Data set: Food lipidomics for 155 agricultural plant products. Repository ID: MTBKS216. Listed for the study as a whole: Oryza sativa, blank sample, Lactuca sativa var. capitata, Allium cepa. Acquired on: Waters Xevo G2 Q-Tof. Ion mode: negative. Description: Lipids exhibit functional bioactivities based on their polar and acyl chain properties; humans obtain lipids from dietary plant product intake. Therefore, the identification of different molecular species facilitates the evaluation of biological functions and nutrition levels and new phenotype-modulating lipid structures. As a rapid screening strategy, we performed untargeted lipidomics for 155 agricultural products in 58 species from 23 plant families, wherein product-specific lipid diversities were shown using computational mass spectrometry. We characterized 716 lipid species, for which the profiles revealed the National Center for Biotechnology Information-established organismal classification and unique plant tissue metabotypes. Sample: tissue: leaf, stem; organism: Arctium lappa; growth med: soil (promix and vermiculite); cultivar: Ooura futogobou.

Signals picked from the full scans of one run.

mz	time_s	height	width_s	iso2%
322.7136	668	3.4e2	2	-
120.0570	668	2.4e2	3	-
324.7053	668	1.7e2	2	-
106.0424	668	1.9e2	2	-
221.8423	669	1.5e2	3	-
100.9338	669	4.5e2	5	-
937.5256	669	3.8e2	2	-
138.0169	670	1.6e2	3	-
907.8789	670	1.8e2	3	-
697.4855	670	4.0e2	4	-
937.5440	670	3.0e2	5	-
187.9413	670	2.1e2	3	-
729.4288	670	1.5e2	3	-
106.0388	671	1.8e2	2	-
124.0495	671	2.8e2	3	-
670.4490	671	2.1e2	2	-
142.8831	671	1.9e2	1	-
148.0530	671	1.5e2	2	-
142.8785	671	2.3e2	3	-
322.7143	672	2.1e2	3	-
322.7198	672	3.6e2	2	-
106.0415	672	3.4e2	2	-
320.7094	672	4.8e2	2	-
938.5393	672	2.6e2	3	-
734.4676	672	1.6e2	2	-
127.0516	672	1.7e2	3	-
139.0044	672	1.6e2	1	-
136.0510	673	2.0e2	2	-
197.8088	673	1.8e2	2	-
148.0465	673	1.6e2	3	-
169.8750	673	2.7e2	2	-
231.9342	673	1.7e2	2	-
197.8031	673	3.6e2	2	-
219.8464	673	3.6e2	2	-
226.8963	673	2.8e2	1	-
673.4730	674	3.1e2	3	-
123.0535	674	1.7e2	1	-
803.5691	674	3.1e2	2	-
150.0653	674	2.0e2	2	-
127.0492	674	1.9e2	3	-
144.8804	675	3.5e2	6	-
158.9748	675	3.2e2	2	-
187.9409	675	3.6e2	3	-
320.7221	675	2.5e2	2	-
939.5402	675	1.6e2	2	-
669.4502	675	3.8e2	2	-
146.9658	675	1.9e2	2	-
696.4750	676	5.5e2	1	-
142.8796	676	3.2e2	2	-
197.8078	676	2.4e2	3	-
157.9295	676	1.8e2	2	-
696.4643	677	4.7e2	4	-
199.8033	677	2.0e2	3	-
780.4695	677	1.7e2	2	-
952.5263	677	2.6e2	1	-
106.0381	677	1.8e2	1	-
324.7199	678	1.6e2	2	-
697.4847	678	4.9e2	5	-
123.0549	678	3.2e2	4	-
162.8957	678	1.6e2	2	-
245.9478	678	3.6e2	2	-
938.5356	679	2.1e2	3	-
951.5328	679	2.0e2	2	-
158.9745	679	3.7e2	1	-
694.4615	679	3.1e2	4	-
134.0384	679	1.8e2	3	-
195.8112	679	2.9e2	2	-
939.5392	680	2.1e2	2	-
734.4532	680	1.7e2	2	-
142.8836	680	2.8e2	3	-
755.4341	681	1.6e2	3	-
126.0537	681	1.6e2	2	-
758.4474	681	1.5e2	2	-
158.9772	681	3.3e2	1	-
146.9669	681	2.6e2	3	-
100.9365	681	2.1e2	2	-
124.0572	682	1.5e2	2	-
694.4471	682	2.3e2	2	-
698.4826	682	2.2e2	1	-
226.8949	682	2.0e2	1	-
144.8783	682	3.3e2	3	-
158.9741	683	4.8e2	2	-
137.0351	683	2.4e2	2	-
106.0392	684	3.7e2	1	-
699.4952	684	1.7e2	2	-
282.9117	684	1.7e2	2	-
320.7156	684	4.0e2	2	-
201.9576	684	1.6e2	2	-
672.4789	684	5.0e2	4	-
123.0571	684	1.7e2	2	-
146.9630	684	1.6e2	3	-
938.5332	684	2.2e2	2	-
148.0514	685	2.2e2	1	-
197.8120	685	2.2e2	2	-
669.4517	685	5.2e2	3	-
144.8823	685	3.3e2	1	-
123.0522	685	2.1e2	1	-
146.9678	686	2.4e2	2	-
134.0364	686	1.9e2	3	-
142.8748	686	3.2e2	1	-
199.8048	686	1.8e2	4	-
780.4614	686	1.8e2	2	-
697.4817	686	3.4e2	3	-
729.4292	686	1.8e2	3	-
124.0493	687	2.9e2	1	-
670.4605	687	2.0e2	2	-
142.8797	687	1.9e2	3	-
142.8845	687	2.4e2	2	-
758.4740	687	2.1e2	1	-
756.4435	687	3.2e2	2	-
144.8795	687	2.1e2	3	-
322.7151	688	3.3e2	1	-
195.8077	688	1.8e2	2	-
734.4568	688	1.6e2	1	-
146.9664	688	2.2e2	1	-
136.0505	688	1.9e2	4	-
939.5422	688	1.6e2	1	-
187.9446	688	2.0e2	1	-
670.4611	689	3.2e2	1	-
672.4668	689	5.9e2	5	-
144.8834	689	3.8e2	4	-
691.4344	689	2.5e2	2	-
694.4519	689	3.4e2	3	-
937.5381	690	2.4e2	3	-
107.0251	690	1.6e2	2	-
758.4674	690	2.0e2	2	-
791.4224	691	2.4e2	1	-
146.9682	691	1.5e2	3	-
127.0523	691	2.5e2	1	-
182.8392	691	1.8e2	1	-
120.0560	691	1.5e2	5	-
157.9323	692	2.5e2	2	-
195.8082	692	1.5e2	3	-
756.4406	692	5.6e2	1	-
197.8080	692	3.0e2	5	-
137.0091	693	1.7e2	4	-
696.4705	693	5.2e2	4	-
669.4471	693	4.5e2	5	-
322.7147	693	4.1e2	2	-
134.0348	694	3.4e2	2	-
110.0463	694	1.6e2	1	-
729.4259	694	2.3e2	1	-
123.0592	694	2.0e2	5	-
219.8485	694	1.5e2	2	-
100.9325	695	4.4e2	1	-
195.8108	695	2.1e2	2	-
939.5245	695	2.0e2	2	-
697.4812	696	3.4e2	2	-
758.4659	696	1.5e2	2	-
142.8820	696	3.2e2	1	-
320.7151	696	2.4e2	3	-
756.4470	696	2.5e2	2	-
197.8105	696	2.1e2	2	-
938.5338	697	3.1e2	3	-
951.5082	697	1.9e2	3	-
148.0499	697	1.5e2	5	-
697.4709	697	3.3e2	1	-
106.0425	697	3.1e2	3	-
187.9403	697	1.8e2	1	-
485.2772	698	1.5e2	3	-
219.8443	698	2.5e2	3	-
697.4802	699	3.7e2	3	-
673.4855	699	1.8e2	1	-
937.5292	699	1.8e2	3	-
158.9765	699	4.2e2	6	-
144.8829	699	3.3e2	1	-
669.4528	700	3.4e2	3	-
698.4884	700	1.7e2	3	-
778.4173	700	1.6e2	1	-
672.4688	700	4.4e2	4	-
696.4764	701	4.4e2	3	-
100.9322	701	2.3e2	4	-
691.4284	701	1.7e2	3	-
734.4638	701	2.4e2	2	-
694.4584	702	2.2e2	2	-
142.8841	702	2.8e2	2	-
219.8473	702	2.1e2	3	-
758.4423	702	1.8e2	2	-
938.5493	703	2.2e2	2	-
672.4675	703	5.4e2	2	-
187.9417	704	2.4e2	2	-
134.0375	704	2.8e2	1	-
286.7553	704	1.8e2	3	-
150.0692	704	1.7e2	2	-
182.8361	704	1.7e2	2	-
148.0545	704	2.3e2	2	-
696.4727	705	4.4e2	1	-
123.0581	705	1.8e2	3	-
322.7224	705	1.7e2	1	-
320.7148	706	3.2e2	1	-
694.4609	706	3.2e2	3	-
758.4687	706	2.0e2	2	-
127.0520	706	2.2e2	6	-
139.0060	706	2.0e2	2	-
144.8807	707	1.9e2	2	-
696.4620	707	4.7e2	4	-
146.9675	707	2.9e2	2	-
106.0426	707	2.1e2	5	-
699.4956	708	1.8e2	3	-
144.8846	709	3.2e2	1	-
